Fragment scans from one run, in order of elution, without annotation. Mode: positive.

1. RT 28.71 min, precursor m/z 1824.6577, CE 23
# ABUNDANT, > 33 %
158.0352; 191.5695; 233.4496; 295.0543; 356.8640; 524.6657; 846.2141; 1084.9753; 1200.5292; 1383.6055

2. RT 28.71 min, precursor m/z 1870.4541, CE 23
# ABUNDANT, > 33 %
151.1634; 155.4373; 1035.4028; 1834.3112

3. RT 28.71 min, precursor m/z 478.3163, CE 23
# ABUNDANT, > 33 %
53.0536; 70.9797; 301.9287; 333.2707; 342.9515

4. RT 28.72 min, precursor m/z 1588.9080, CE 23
# ABUNDANT, > 33 %
202.0889; 245.0824; 293.6945; 338.7375; 867.1020; 1470.4635

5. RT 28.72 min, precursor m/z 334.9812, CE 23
# ABUNDANT, > 33 %
54.0046; 62.9484; 66.0543; 88.9777; 161.1696; 167.1656; 177.1394; 205.0235; 211.8253; 305.7625

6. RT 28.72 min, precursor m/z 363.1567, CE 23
# ABUNDANT, > 33 %
233.0547; 363.1566
# LESS ABUNDANT, 8–33 %
240.3048; 286.3334; 301.1016

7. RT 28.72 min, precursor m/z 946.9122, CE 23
# ABUNDANT, > 33 %
124.9178; 202.0887; 205.9594; 340.9353; 352.1648; 416.8899; 421.3018; 494.6648; 578.3940; 590.8812

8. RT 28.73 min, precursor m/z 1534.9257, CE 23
# ABUNDANT, > 33 %
169.0456; 220.5871; 347.2016; 372.1516; 379.3293; 565.1865; 666.4907; 717.8552; 1047.9939; 1501.9912

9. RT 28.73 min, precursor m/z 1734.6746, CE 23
# ABUNDANT, > 33 %
217.3482; 236.3996; 257.2554; 457.1466; 459.1985; 1181.3448

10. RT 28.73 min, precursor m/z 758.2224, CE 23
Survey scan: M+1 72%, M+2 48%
# ABUNDANT, > 33 %
299.0620; 355.0694; 359.0281; 415.0362; 429.0893; 503.1062
# LESS ABUNDANT, 8–33 %
221.0851; 239.0948; 281.0511; 341.0195

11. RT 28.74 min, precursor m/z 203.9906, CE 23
# ABUNDANT, > 33 %
203.9907
# LESS ABUNDANT, 8–33 %
56.9912; 64.9886; 88.9783; 102.8840; 115.1107; 121.0610

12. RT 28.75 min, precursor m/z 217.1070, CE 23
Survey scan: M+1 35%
# ABUNDANT, > 33 %
217.1076
# LESS ABUNDANT, 8–33 %
85.6953; 116.7523; 155.0704; 193.6849

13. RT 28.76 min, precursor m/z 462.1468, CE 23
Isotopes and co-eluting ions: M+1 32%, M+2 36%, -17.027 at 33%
# ABUNDANT, > 33 %
56.9272; 60.9786; 125.9749; 130.9951; 245.8880; 360.8350

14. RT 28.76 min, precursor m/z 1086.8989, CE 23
# ABUNDANT, > 33 %
202.0657; 351.9027; 451.5089; 513.9418

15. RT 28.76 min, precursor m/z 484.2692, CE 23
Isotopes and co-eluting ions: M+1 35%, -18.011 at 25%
# ABUNDANT, > 33 %
87.7396; 123.7889; 138.7380; 256.6977; 274.5970; 287.3830; 300.1004; 349.2699; 420.8481

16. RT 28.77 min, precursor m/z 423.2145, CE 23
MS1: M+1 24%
# ABUNDANT, > 33 %
423.2139
# LESS ABUNDANT, 8–33 %
53.2151; 59.3549; 75.4536; 102.7821; 121.0881; 164.6284; 258.0941

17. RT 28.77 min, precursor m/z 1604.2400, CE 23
# ABUNDANT, > 33 %
162.2689; 226.2448; 229.8776; 242.5877; 394.8123; 473.0423; 566.1812; 810.3339; 999.0492; 1404.1222

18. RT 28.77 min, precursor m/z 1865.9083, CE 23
# ABUNDANT, > 33 %
156.4319; 212.9312; 261.8933; 394.0174; 846.7515; 1445.7645

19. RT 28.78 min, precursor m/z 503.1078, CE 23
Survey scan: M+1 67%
# ABUNDANT, > 33 %
167.0551; 281.0512; 299.0623; 359.0283; 415.0362
# LESS ABUNDANT, 8–33 %
222.7735; 259.1400; 301.0794; 356.2277; 501.0682

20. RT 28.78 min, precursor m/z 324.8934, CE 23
# ABUNDANT, > 33 %
84.0756; 87.9743; 159.9940; 243.8385

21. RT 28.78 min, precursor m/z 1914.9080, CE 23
# ABUNDANT, > 33 %
210.2516; 241.2583; 256.2610; 311.0368; 362.1546; 395.4232; 401.0190; 819.6313; 952.2784

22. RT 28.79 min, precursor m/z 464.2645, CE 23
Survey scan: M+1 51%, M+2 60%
# ABUNDANT, > 33 %
57.0624; 78.9804; 89.0140; 144.0369; 191.1488; 192.7949; 202.0657; 399.8403

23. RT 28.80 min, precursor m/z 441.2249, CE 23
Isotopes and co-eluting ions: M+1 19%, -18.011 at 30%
# ABUNDANT, > 33 %
441.2245
# LOW ABUNDANCE, ≤ 8 %
51.0467; 191.1519; 257.0761

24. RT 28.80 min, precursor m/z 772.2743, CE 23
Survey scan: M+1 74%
# ABUNDANT, > 33 %
80.9478; 157.0750; 160.0950; 332.6985; 563.0854; 579.6216; 585.9667; 635.3380; 745.8583

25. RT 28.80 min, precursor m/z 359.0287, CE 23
# ABUNDANT, > 33 %
57.2817; 61.9992; 82.4099; 112.6334; 118.5366; 186.9296; 202.0655

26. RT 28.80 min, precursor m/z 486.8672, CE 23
# ABUNDANT, > 33 %
54.0134; 200.1181; 212.0192; 327.3397; 349.3121

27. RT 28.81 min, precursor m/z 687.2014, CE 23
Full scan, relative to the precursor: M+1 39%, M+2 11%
# ABUNDANT, > 33 %
355.0686; 361.0266; 429.0886; 430.0895; 431.0880; 432.0858
# LESS ABUNDANT, 8–33 %
225.0419; 356.0705; 360.0283; 432.0506

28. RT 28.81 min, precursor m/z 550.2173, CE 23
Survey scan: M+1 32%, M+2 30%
# ABUNDANT, > 33 %
64.3936; 65.5132; 78.1667; 80.7527; 94.6526; 98.7358; 156.6081; 212.2304; 498.8004

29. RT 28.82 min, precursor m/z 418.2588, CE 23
# ABUNDANT, > 33 %
61.9386; 66.0650; 90.9846; 131.0438; 282.9049; 373.3687

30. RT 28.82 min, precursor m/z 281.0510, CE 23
# ABUNDANT, > 33 %
71.9612; 144.1084; 166.0022; 228.9343; 281.0514

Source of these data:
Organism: Homo sapiens
Mass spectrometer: Thermo Orbitrap Exploris 240
Run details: treatment: mock infection; material: cultured fibroblast cells; time: 48 hours post infection; strain: HFF-hTERT fibroblasts; sample source: Primary human fibroblast cells (HFF); chromatography: Reversed phase; Phenomenex Kinetex C18 (100 x 2.1mm,2.6um)
Title: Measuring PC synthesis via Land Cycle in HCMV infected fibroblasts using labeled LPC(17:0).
